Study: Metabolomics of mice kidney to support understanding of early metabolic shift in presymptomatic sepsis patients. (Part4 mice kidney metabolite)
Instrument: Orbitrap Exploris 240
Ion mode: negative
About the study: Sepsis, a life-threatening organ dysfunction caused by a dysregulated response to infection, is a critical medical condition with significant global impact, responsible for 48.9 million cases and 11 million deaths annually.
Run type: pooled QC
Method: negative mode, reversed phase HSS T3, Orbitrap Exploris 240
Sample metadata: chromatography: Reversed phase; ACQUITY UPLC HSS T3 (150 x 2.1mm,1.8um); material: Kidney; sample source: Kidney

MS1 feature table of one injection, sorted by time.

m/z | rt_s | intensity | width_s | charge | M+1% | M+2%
119.908 | 7 | 3.1e5 | 9 | - | - | -
137.899 | 7 | 2.2e5 | 7 | - | - | -
221.842 | 9 | 1.4e5 | 16 | - | - | -
257.819 | 9 | 7.3e4 | 12 | - | - | -
219.845 | 9 | 2.2e5 | 14 | - | - | -
229.874 | 10 | 2.3e5 | 59 | - | - | -
201.889 | 10 | 1.8e5 | 14 | - | - | -
203.886 | 10 | 1.1e5 | 15 | - | - | -
199.805 | 10 | 7.1e4 | 11 | - | - | -
224.895 | 10 | 6.8e4 | 15 | - | - | -
184.957 | 10 | 5.7e4 | 18 | - | - | -
197.808 | 11 | 1.4e5 | 11 | - | - | -
161.850 | 12 | 2.4e5 | 13 | - | - | -
195.811 | 12 | 1.3e5 | 11 | - | - | -
165.844 | 12 | 9.3e4 | 11 | - | - | -
255.822 | 12 | 8.7e4 | 11 | - | - | -
163.847 | 12 | 2.6e5 | 12 | - | - | -
228.846 | 12 | 7.6e4 | 11 | - | - | -
211.918 | 13 | 3.8e5 | 19 | - | - | -
209.834 | 13 | 2.0e5 | 11 | - | - | -
169.925 | 13 | 7.6e4 | 19 | - | - | -
219.863 | 14 | 1.6e5 | 11 | - | - | -
159.897 | 14 | 5.8e4 | 12 | - | - | -
187.874 | 15 | 2.1e5 | 10 | - | - | -
129.867 | 15 | 1.5e5 | 11 | - | - | -
189.871 | 15 | 1.3e5 | 10 | - | - | -
213.873 | 15 | 1.1e5 | 11 | - | - | -
148.879 | 15 | 1.1e5 | 11 | - | - | -
123.878 | 15 | 9.7e4 | 11 | - | - | -
238.875 | 15 | 9.4e4 | 10 | - | - | -
145.881 | 15 | 6.4e4 | 9 | - | - | -
242.887 | 15 | 6.0e4 | 11 | - | - | -
167.928 | 16 | 2.4e5 | 19 | - | - | -
213.915 | 16 | 1.3e5 | 19 | - | - | -
143.884 | 16 | 9.8e4 | 10 | - | - | -
133.907 | 17 | 1.2e5 | 12 | - | - | -
116.929 | 17 | 2.6e5 | 28 | - | - | -
136.863 | 18 | 3.8e5 | 20 | - | - | -
177.957 | 18 | 3.0e5 | 18 | - | - | -
154.947 | 18 | 1.6e5 | 42 | - | - | -
654.719 | 18 | 7.5e4 | 9 | 1 | 35 | -
656.715 | 19 | 3.0e5 | 10 | 1 | 25 | 13
170.941 | 19 | 3.0e5 | 51 | - | - | -
511.793 | 19 | 2.8e5 | 12 | 1 | 23 | 6
239.903 | 19 | 2.1e5 | 24 | - | - | -
463.794 | 19 | 1.2e5 | 44 | - | - | -
200.933 | 19 | 8.5e4 | 38 | - | - | -
498.785 | 19 | 8.1e4 | 24 | 1 | 23 | 66
138.860 | 19 | 6.3e4 | 19 | - | - | -
465.787 | 19 | 2.7e5 | 15 | 1 | 32 | 12
348.859 | 19 | 2.5e5 | 44 | - | - | -
274.859 | 19 | 1.2e5 | 24 | 1 | 18 | -
232.764 | 19 | 9.7e4 | 14 | - | - | -
210.885 | 19 | 6.9e4 | 15 | - | - | -
494.790 | 20 | 1.7e5 | 9 | 1 | 26 | 39
196.941 | 20 | 1.2e5 | 44 | - | - | -
362.875 | 20 | 1.1e5 | 14 | 1 | 22 | -
349.868 | 20 | 1.1e5 | 8 | - | - | -
182.897 | 20 | 8.4e4 | 14 | - | - | -
232.931 | 20 | 7.8e4 | 11 | - | - | -
128.878 | 20 | 7.7e4 | 14 | - | - | -
335.862 | 20 | 6.6e4 | 7 | - | - | -
330.887 | 20 | 6.4e4 | 8 | - | - | -
188.941 | 20 | 5.9e4 | 29 | - | - | -
98.907 | 21 | 3.1e5 | 8 | - | - | -
180.900 | 21 | 2.9e5 | 16 | - | - | -
344.866 | 21 | 2.8e5 | 12 | 1 | 16 | 23
307.856 | 21 | 2.5e5 | 21 | - | - | -
136.910 | 21 | 2.3e5 | 9 | - | - | -
308.864 | 21 | 2.0e5 | 6 | - | - | -
326.830 | 21 | 1.9e5 | 8 | 1 | 9 | 34
416.797 | 21 | 1.3e5 | 10 | 1 | 18 | 26
100.905 | 21 | 1.2e5 | 6 | - | - | -
126.881 | 21 | 1.2e5 | 15 | - | - | -
334.838 | 21 | 1.2e5 | 19 | - | - | -
170.871 | 21 | 1.2e5 | 21 | - | - | -
102.934 | 21 | 1.2e5 | 10 | - | - | -
197.940 | 21 | 1.0e5 | 43 | 1 | 16 | -
188.933 | 21 | 9.5e4 | 10 | - | - | -
482.790 | 21 | 9.4e4 | 8 | 1 | 27 | 66
611.717 | 21 | 9.3e4 | 8 | 1 | 23 | 30
334.864 | 21 | 8.9e4 | 5 | - | - | -
554.720 | 21 | 8.2e4 | 7 | 1 | 21 | 59
138.907 | 21 | 8.1e4 | 8 | - | - | -
298.835 | 21 | 7.8e4 | 7 | - | - | -
150.983 | 21 | 7.6e4 | 24 | - | - | -
252.830 | 21 | 7.5e4 | 4 | - | - | -
148.919 | 21 | 6.7e4 | 49 | - | - | -
121.913 | 21 | 6.6e4 | 10 | - | - | -
262.858 | 21 | 6.2e4 | 7 | - | - | -
280.869 | 21 | 6.1e4 | 6 | - | - | -
316.870 | 21 | 6.1e4 | 6 | - | - | -
189.932 | 21 | 6.1e4 | 13 | - | - | -
100.953 | 21 | 5.9e4 | 10 | - | - | -
207.919 | 21 | 5.9e4 | 9 | - | - | -
212.882 | 21 | 5.8e4 | 16 | - | - | -
144.943 | 21 | 1.5e5 | 10 | - | - | -
461.795 | 21 | 1.4e5 | 33 | 1 | 26 | -
453.786 | 21 | 1.0e5 | 16 | 1 | 19 | 30
172.868 | 21 | 9.1e4 | 25 | - | - | -
257.914 | 21 | 8.8e4 | 30 | - | - | -
178.880 | 21 | 6.2e4 | 20 | - | - | -
157.872 | 22 | 4.3e5 | 20 | - | - | -
230.766 | 22 | 5.7e4 | 14 | - | - | -
234.761 | 24 | 6.9e4 | 15 | - | - | -
159.869 | 24 | 1.2e5 | 19 | - | - | -
199.936 | 27 | 6.7e4 | 44 | - | - | -
315.864 | 31 | 9.7e4 | 46 | - | - | -
116.929 | 37 | 2.7e5 | 18 | - | - | -
129.936 | 37 | 2.1e5 | 24 | - | - | -
123.902 | 37 | 1.7e5 | 19 | - | - | -
226.900 | 37 | 7.8e4 | 40 | - | - | -
155.910 | 37 | 6.7e4 | 40 | - | - | -
91.912 | 37 | 1.0e5 | 42 | - | - | -
165.844 | 39 | 6.5e4 | 30 | - | - | -
187.874 | 40 | 2.0e5 | 36 | - | - | -
195.811 | 40 | 6.4e4 | 29 | - | - | -
145.881 | 41 | 6.6e4 | 32 | - | - | -
209.834 | 42 | 1.6e5 | 30 | - | - | -
197.808 | 43 | 8.6e4 | 28 | - | - | -
143.884 | 44 | 1.1e5 | 32 | - | - | -
210.879 | 45 | 6.4e4 | 30 | - | - | -
148.879 | 46 | 9.5e4 | 35 | - | - | -
169.907 | 46 | 7.6e4 | 42 | - | - | -
153.913 | 46 | 1.8e5 | 40 | - | - | -
123.878 | 48 | 9.3e4 | 35 | - | - | -
352.853 | 48 | 8.2e4 | 46 | - | - | -
68.996 | 48 | 3.9e5 | 17 | - | - | -
219.863 | 48 | 2.0e5 | 35 | - | - | -
123.902 | 48 | 1.8e5 | 22 | - | - | -
189.871 | 48 | 1.4e5 | 35 | - | - | -
238.875 | 49 | 1.2e5 | 34 | - | - | -
89.024 | 50 | 3.6e5 | 15 | - | - | -
116.929 | 52 | 2.4e5 | 6 | - | - | -
161.850 | 53 | 1.9e5 | 32 | - | - | -
223.902 | 54 | 1.4e5 | 36 | - | - | -
133.907 | 54 | 1.2e5 | 11 | - | - | -
252.916 | 54 | 7.6e4 | 40 | - | - | -
103.920 | 54 | 5.8e4 | 50 | - | - | -
162.839 | 55 | 1.7e5 | 7 | - | - | -
275.919 | 55 | 9.2e4 | 29 | - | - | -
128.878 | 55 | 7.8e4 | 8 | - | - | -
187.861 | 55 | 6.3e4 | 5 | - | - | -
160.842 | 56 | 1.8e5 | 12 | - | - | -
231.871 | 56 | 8.4e4 | 59 | - | - | -
248.904 | 56 | 9.7e4 | 38 | - | - | -
265.890 | 56 | 8.5e4 | 25 | - | - | -
213.873 | 57 | 9.9e4 | 35 | - | - | -
158.908 | 57 | 5.7e4 | 40 | - | - | -
163.847 | 58 | 2.0e5 | 32 | - | - | -
293.885 | 58 | 9.8e4 | 26 | - | - | -
228.846 | 58 | 6.7e4 | 28 | - | - | -
246.965 | 59 | 5.9e4 | 13 | - | - | -
303.913 | 60 | 9.2e4 | 28 | - | - | -
233.931 | 60 | 2.0e5 | 50 | - | - | -
143.935 | 60 | 1.8e5 | 50 | - | - | -
220.909 | 60 | 8.4e4 | 38 | - | - | -
402.917 | 61 | 4.4e5 | 4 | 1 | 30 | 26
163.941 | 61 | 3.3e5 | 49 | - | - | -
131.984 | 61 | 3.2e5 | 4 | 1 | 12 | -
386.939 | 61 | 2.7e5 | 3 | 1 | 38 | 31
418.893 | 61 | 2.4e5 | 4 | - | - | -
312.903 | 61 | 2.2e5 | 3 | - | - | -
179.936 | 61 | 2.2e5 | 49 | - | - | -
178.949 | 61 | 1.9e5 | 4 | - | - | -
314.900 | 61 | 1.8e5 | 3 | 1 | 20 | 63
275.906 | 61 | 1.4e5 | 6 | - | - | -
532.875 | 61 | 1.4e5 | 3 | 1 | 44 | 40
289.949 | 61 | 1.3e5 | 4 | 1 | 28 | 29
548.850 | 61 | 1.1e5 | 4 | 1 | 22 | -
244.964 | 61 | 9.4e4 | 4 | - | - | -
173.926 | 61 | 9.3e4 | 6 | - | - | -
110.943 | 61 | 9.2e4 | 3 | - | - | -
154.933 | 61 | 9.0e4 | 3 | - | - | -
102.989 | 61 | 8.9e4 | 4 | - | - | -
85.947 | 61 | 8.5e4 | 4 | - | - | -
327.877 | 61 | 7.6e4 | 3 | - | - | -
307.907 | 61 | 6.8e4 | 2 | - | - | -
262.930 | 61 | 6.7e4 | 4 | - | - | -
117.936 | 61 | 6.3e4 | 49 | - | - | -
205.936 | 61 | 6.3e4 | 46 | - | - | -
161.926 | 61 | 6.1e4 | 4 | - | - | -
420.890 | 61 | 5.9e4 | 4 | - | - | -
308.906 | 61 | 5.8e4 | 4 | - | - | -
304.909 | 62 | 4.4e5 | 4 | 1 | 19 | 21
302.874 | 62 | 3.1e5 | 4 | 1 | 16 | 105
306.869 | 62 | 1.7e5 | 3 | - | - | -
320.886 | 62 | 1.7e5 | 4 | - | - | -
294.880 | 62 | 1.3e5 | 4 | 1 | 28 | 41
434.867 | 62 | 1.2e5 | 4 | 1 | 22 | 29
276.876 | 62 | 1.0e5 | 4 | 1 | 30 | 53
325.881 | 62 | 1.0e5 | 3 | - | - | -
144.904 | 62 | 9.1e4 | 3 | - | - | -
274.879 | 62 | 8.6e4 | 3 | - | - | -
308.866 | 62 | 6.4e4 | 4 | - | - | -
100.914 | 62 | 6.0e4 | 3 | - | - | -
625.187 | 63 | 2.6e5 | 3 | - | - | -
96.960 | 63 | 1.7e5 | 2 | - | - | -
161.093 | 64 | 1.9e5 | 3 | - | - | -
259.022 | 64 | 1.3e5 | 5 | - | - | -
178.880 | 65 | 4.1e5 | 3 | - | - | -
226.966 | 65 | 1.4e5 | 3 | - | - | -
84.991 | 65 | 1.3e5 | 3 | - | - | -
394.891 | 65 | 1.1e5 | 3 | - | - | -
242.944 | 65 | 1.1e5 | 2 | - | - | -
258.916 | 65 | 9.9e4 | 3 | - | - | -
198.918 | 65 | 4.5e5 | 3 | - | - | -
300.890 | 65 | 3.4e5 | 3 | - | - | -
176.936 | 65 | 3.3e5 | 4 | - | - | -
604.872 | 65 | 2.1e5 | 2 | - | - | -
194.947 | 65 | 2.1e5 | 4 | - | - | -
146.946 | 65 | 1.9e5 | 3 | - | - | -
238.910 | 65 | 1.8e5 | 3 | - | - | -
328.880 | 65 | 1.6e5 | 3 | - | - | -
98.974 | 65 | 1.2e5 | 3 | - | - | -
232.130 | 65 | 6.7e4 | 3 | - | - | -
232.902 | 66 | 3.3e5 | 3 | - | - | -
156.925 | 67 | 4.0e5 | 3 | - | - | -
118.931 | 67 | 3.8e5 | 3 | - | - | -
276.973 | 67 | 3.0e5 | 3 | - | - | -
258.038 | 67 | 1.5e5 | 4 | - | - | -
161.850 | 67 | 3.9e5 | 3 | - | - | -
132.946 | 67 | 3.0e5 | 3 | - | - | -
120.012 | 67 | 2.8e5 | 3 | - | - | -
216.135 | 67 | 1.8e5 | 5 | - | - | -
134.895 | 67 | 1.6e5 | 2 | - | - | -
165.844 | 67 | 1.5e5 | 3 | - | - | -
96.972 | 67 | 1.0e5 | 5 | - | - | -
177.845 | 67 | 6.3e4 | 4 | - | - | -
163.847 | 68 | 4.4e5 | 3 | - | - | -
203.799 | 68 | 4.0e5 | 3 | - | - | -
191.995 | 68 | 3.7e5 | 3 | - | - | -
209.834 | 68 | 3.2e5 | 3 | - | - | -
125.873 | 68 | 3.2e5 | 4 | - | - | -
307.151 | 68 | 3.0e5 | 4 | - | - | -
201.071 | 68 | 2.5e5 | 3 | - | - | -
127.870 | 68 | 2.2e5 | 4 | - | - | -
340.032 | 68 | 2.0e5 | 2 | - | - | -
168.944 | 68 | 1.3e5 | 2 | - | - | -
203.087 | 68 | 1.3e5 | 8 | - | - | -
138.860 | 68 | 1.0e5 | 7 | - | - | -
257.982 | 69 | 3.8e5 | 2 | - | - | -
88.040 | 69 | 3.7e5 | 4 | - | - | -
115.004 | 69 | 2.3e5 | 5 | - | - | -
291.049 | 69 | 2.3e5 | 3 | - | - | -
79.957 | 69 | 2.1e5 | 3 | - | - | -
113.036 | 69 | 1.8e5 | 3 | - | - | -
296.021 | 69 | 1.5e5 | 3 | - | - | -
260.125 | 69 | 1.5e5 | 3 | - | - | -
269.938 | 69 | 1.1e5 | 3 | - | - | -
257.819 | 69 | 1.1e5 | 3 | - | - | -
203.074 | 69 | 1.0e5 | 7 | - | - | -
136.863 | 69 | 3.8e5 | 7 | - | - | -
191.067 | 69 | 3.4e5 | 3 | - | - | -
101.024 | 69 | 3.2e5 | 3 | - | - | -
72.993 | 69 | 2.7e5 | 4 | - | - | -
157.014 | 69 | 1.9e5 | 4 | - | - | -
71.014 | 69 | 1.8e5 | 3 | - | - | -
163.025 | 69 | 1.7e5 | 7 | - | - | -
205.035 | 69 | 1.7e5 | 9 | - | - | -
215.869 | 69 | 1.7e5 | 4 | - | - | -
221.984 | 69 | 1.6e5 | 3 | - | - | -
180.813 | 69 | 1.5e5 | 2 | - | - | -
85.030 | 69 | 1.5e5 | 4 | - | - | -
255.822 | 69 | 1.2e5 | 3 | - | - | -
168.043 | 69 | 1.2e5 | 3 | - | - | -
176.817 | 69 | 1.2e5 | 3 | - | - | -
200.881 | 69 | 5.9e4 | 3 | - | - | -
229.012 | 70 | 4.1e5 | 3 | - | - | -
133.014 | 70 | 3.6e5 | 4 | - | - | -
214.049 | 70 | 2.3e5 | 3 | - | - | -
218.078 | 70 | 2.2e5 | 3 | - | - | -
168.981 | 70 | 1.9e5 | 3 | - | - | -
177.913 | 70 | 1.9e5 | 4 | - | - | -
387.078 | 70 | 1.6e5 | 3 | - | - | -
158.931 | 70 | 1.5e5 | 5 | - | - | -
85.947 | 70 | 1.2e5 | 6 | - | - | -
144.952 | 70 | 1.1e5 | 7 | - | - | -
210.910 | 70 | 1.0e5 | 3 | - | - | -
217.866 | 70 | 9.3e4 | 5 | - | - | -
228.064 | 70 | 8.4e4 | 4 | - | - | -
113.942 | 70 | 7.8e4 | 6 | - | - | -
129.936 | 71 | 3.9e5 | 5 | - | - | -
142.944 | 71 | 3.3e5 | 7 | - | - | -
389.094 | 71 | 2.6e5 | 2 | - | - | -
221.903 | 71 | 1.8e5 | 4 | - | - | -
196.029 | 71 | 1.6e5 | 3 | - | - | -
241.094 | 71 | 1.3e5 | 4 | - | - | -
310.941 | 71 | 1.2e5 | 3 | - | - | -
203.937 | 71 | 1.1e5 | 3 | - | - | -
209.030 | 71 | 9.7e4 | 6 | - | - | -
246.146 | 71 | 8.9e4 | 3 | - | - | -
146.961 | 71 | 8.3e4 | 4 | - | - | -
259.013 | 71 | 7.7e4 | 5 | - | - | -
241.002 | 71 | 7.7e4 | 3 | - | - | -
289.974 | 71 | 2.5e5 | 2 | - | - | -
201.052 | 71 | 1.9e5 | 3 | - | - | -
274.141 | 71 | 1.7e5 | 5 | - | - | -
161.057 | 71 | 1.1e5 | 3 | - | - | -
217.120 | 71 | 1.1e5 | 3 | - | - | -
99.009 | 71 | 1.0e5 | 5 | - | - | -
258.979 | 72 | 3.7e5 | 3 | - | - | -
129.019 | 72 | 2.4e5 | 8 | - | - | -
225.099 | 72 | 1.7e5 | 3 | - | - | -
307.115 | 72 | 1.6e5 | 3 | - | - | -
159.030 | 72 | 1.4e5 | 3 | - | - | -
299.919 | 72 | 7.2e4 | 3 | - | - | -
202.084 | 73 | 2.8e5 | 4 | - | - | -
156.078 | 73 | 1.7e5 | 3 | - | - | -
298.114 | 73 | 1.7e5 | 2 | - | - | -
253.057 | 73 | 1.6e5 | 4 | - | - | -
91.004 | 73 | 1.5e5 | 5 | - | - | -
296.038 | 73 | 6.8e4 | 3 | - | - | -
189.052 | 73 | 4.3e5 | 3 | - | - | -
399.095 | 73 | 3.5e5 | 3 | - | - | -
302.101 | 73 | 3.2e5 | 3 | - | - | -
293.049 | 73 | 1.9e5 | 3 | - | - | -
147.030 | 73 | 1.3e5 | 7 | - | - | -
235.942 | 73 | 1.1e5 | 4 | - | - | -
174.102 | 73 | 8.6e4 | 3 | - | - | -
245.971 | 74 | 3.7e5 | 3 | - | - | -
286.974 | 74 | 2.9e5 | 3 | 1 | 17 | -
253.050 | 74 | 2.1e5 | 3 | - | - | -
366.109 | 74 | 1.8e5 | 3 | - | - | -
246.073 | 74 | 1.6e5 | 3 | - | - | -
352.093 | 74 | 1.6e5 | 3 | - | - | -
242.080 | 74 | 1.4e5 | 3 | - | - | -
171.041 | 74 | 1.3e5 | 3 | - | - | -
152.996 | 74 | 1.2e5 | 3 | - | - | -
168.028 | 74 | 9.1e4 | 3 | - | - | -
320.158 | 74 | 7.3e4 | 3 | - | - | -
147.043 | 74 | 7.1e4 | 3 | - | - | -
368.125 | 74 | 4.4e5 | 3 | - | - | -
300.040 | 74 | 2.7e5 | 4 | - | - | -
347.019 | 74 | 2.7e5 | 3 | - | - | -
119.035 | 74 | 2.6e5 | 4 | - | - | -
387.118 | 74 | 2.3e5 | 5 | 1 | 14 | -
71.014 | 74 | 2.2e5 | 4 | - | - | -
216.036 | 74 | 1.6e5 | 5 | - | - | -
346.010 | 74 | 1.6e5 | 3 | - | - | -
228.799 | 74 | 1.6e5 | 3 | - | - | -
295.065 | 74 | 1.4e5 | 4 | - | - | -
207.068 | 74 | 1.3e5 | 3 | - | - | -
138.971 | 74 | 1.3e5 | 3 | - | - | -
180.060 | 74 | 1.3e5 | 6 | - | - | -
259.105 | 74 | 1.2e5 | 3 | - | - | -
253.979 | 74 | 6.9e4 | 3 | - | - | -
253.032 | 74 | 6.7e4 | 2 | - | - | -
232.094 | 75 | 4.3e5 | 4 | 1 | 12 | -
275.054 | 75 | 2.3e5 | 5 | - | - | -
229.047 | 75 | 1.9e5 | 3 | - | - | -
118.993 | 75 | 1.8e5 | 7 | - | - | -
75.009 | 75 | 1.4e5 | 7 | - | - | -
90.028 | 75 | 5.8e4 | 15 | - | - | -
120.013 | 76 | 3.6e5 | 3 | - | - | -
339.110 | 76 | 2.7e5 | 2 | - | - | -
399.132 | 76 | 2.0e5 | 3 | - | - | -
384.076 | 76 | 1.7e5 | 2 | - | - | -
333.178 | 76 | 1.3e5 | 3 | - | - | -
239.077 | 76 | 1.0e5 | 5 | - | - | -
247.057 | 76 | 9.8e4 | 3 | - | - | -
260.137 | 76 | 9.2e4 | 5 | - | - | -
140.984 | 76 | 7.3e4 | 2 | - | - | -
95.935 | 76 | 7.1e4 | 2 | - | - | -
397.116 | 76 | 6.8e4 | 5 | - | - | -
328.125 | 76 | 6.2e4 | 3 | - | - | -
298.115 | 76 | 2.5e5 | 3 | - | - | -
116.929 | 76 | 2.4e5 | 18 | - | - | -
161.046 | 76 | 2.1e5 | 7 | - | - | -
300.130 | 76 | 1.7e5 | 4 | - | - | -
227.077 | 76 | 1.5e5 | 3 | - | - | -
143.035 | 76 | 1.3e5 | 7 | - | - | -
163.061 | 76 | 7.5e4 | 3 | - | - | -
308.099 | 77 | 2.6e5 | 3 | 1 | 20 | -
321.131 | 77 | 1.0e5 | 3 | - | - | -
279.005 | 77 | 9.0e4 | 3 | - | - | -
162.077 | 77 | 8.6e4 | 3 | - | - | -
339.026 | 77 | 7.4e4 | 3 | - | - | -
230.126 | 77 | 5.7e4 | 3 | - | - | -
142.999 | 78 | 3.7e5 | 3 | - | - | -
71.014 | 78 | 3.3e5 | 5 | - | - | -
124.007 | 78 | 3.2e5 | 2 | - | - | -
164.039 | 78 | 2.8e5 | 3 | - | - | -
209.067 | 78 | 2.6e5 | 4 | - | - | -
116.929 | 78 | 2.4e5 | 7 | - | - | -
87.009 | 78 | 2.3e5 | 3 | - | - | -
239.115 | 78 | 2.3e5 | 3 | - | - | -
293.049 | 78 | 2.0e5 | 2 | - | - | -
323.060 | 78 | 1.8e5 | 2 | - | - | -
161.057 | 78 | 1.4e5 | 2 | - | - | -
116.035 | 78 | 1.0e5 | 3 | - | - | -
236.078 | 78 | 1.0e5 | 2 | - | - | -
270.989 | 78 | 1.0e5 | 3 | - | - | -
174.088 | 78 | 8.3e4 | 3 | - | - | -
131.046 | 78 | 6.5e4 | 4 | - | - | -
244.142 | 79 | 3.4e5 | 3 | - | - | -
74.025 | 79 | 2.4e5 | 3 | - | - | -
217.030 | 79 | 2.2e5 | 2 | - | - | -
216.994 | 79 | 2.0e5 | 4 | - | - | -
196.986 | 79 | 2.0e5 | 3 | - | - | -
